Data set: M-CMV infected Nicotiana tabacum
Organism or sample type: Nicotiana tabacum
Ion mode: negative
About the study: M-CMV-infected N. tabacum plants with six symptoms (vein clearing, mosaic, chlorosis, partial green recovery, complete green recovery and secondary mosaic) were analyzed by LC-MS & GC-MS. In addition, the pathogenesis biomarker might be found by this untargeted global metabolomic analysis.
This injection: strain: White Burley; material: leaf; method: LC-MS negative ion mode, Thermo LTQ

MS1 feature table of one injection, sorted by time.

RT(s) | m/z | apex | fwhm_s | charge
268 | 389.2 | 2.4e3 | 2 | -
268 | 375.3 | 2.0e3 | 3 | -
268 | 835.3 | 1.3e3 | 3 | -
268 | 568.4 | 1.3e3 | 12 | -
268 | 362.3 | 1.2e3 | 3 | -
268 | 853.2 | 1.0e3 | 5 | -
268 | 524.8 | 9.5e2 | 6 | -
268 | 532.5 | 6.9e3 | 2 | 1
268 | 482.3 | 2.6e3 | 3 | -
268 | 372.9 | 1.9e3 | 5 | -
268 | 609.4 | 1.6e3 | 3 | -
268 | 623.5 | 1.1e3 | 2 | -
268 | 702.9 | 1.0e3 | 2 | -
268 | 548.6 | 9.3e2 | 4 | -
268 | 326.7 | 9.0e2 | 7 | -
268 | 521.5 | 6.0e3 | 6 | -
268 | 725.5 | 1.4e3 | 11 | -
268 | 475.3 | 1.1e3 | 4 | -
268 | 581.5 | 9.9e2 | 2 | -
268 | 503.5 | 9.9e2 | 7 | -
268 | 570.2 | 9.6e2 | 6 | -
269 | 395.2 | 2.5e3 | 2 | -
269 | 648.9 | 1.1e3 | 9 | -
269 | 577.3 | 1.1e3 | 16 | -
269 | 440.7 | 8.8e2 | 7 | -
269 | 307.2 | 7.1e3 | 2 | 1
269 | 127.0 | 3.7e3 | 149 | -
269 | 571.1 | 3.4e3 | 3 | 1
269 | 305.2 | 2.5e3 | 2 | -
269 | 86.1 | 1.4e3 | 21 | -
269 | 779.4 | 1.2e3 | 3 | -
269 | 415.1 | 1.1e3 | 5 | -
269 | 434.7 | 1.1e3 | 5 | -
269 | 368.5 | 1.0e3 | 3 | -
269 | 407.2 | 1.0e3 | 3 | -
269 | 643.5 | 9.1e2 | 10 | -
270 | 801.4 | 1.8e3 | 2 | 1
270 | 573.3 | 1.5e3 | 4 | 1
270 | 498.5 | 1.5e3 | 3 | -
270 | 455.4 | 1.1e3 | 5 | -
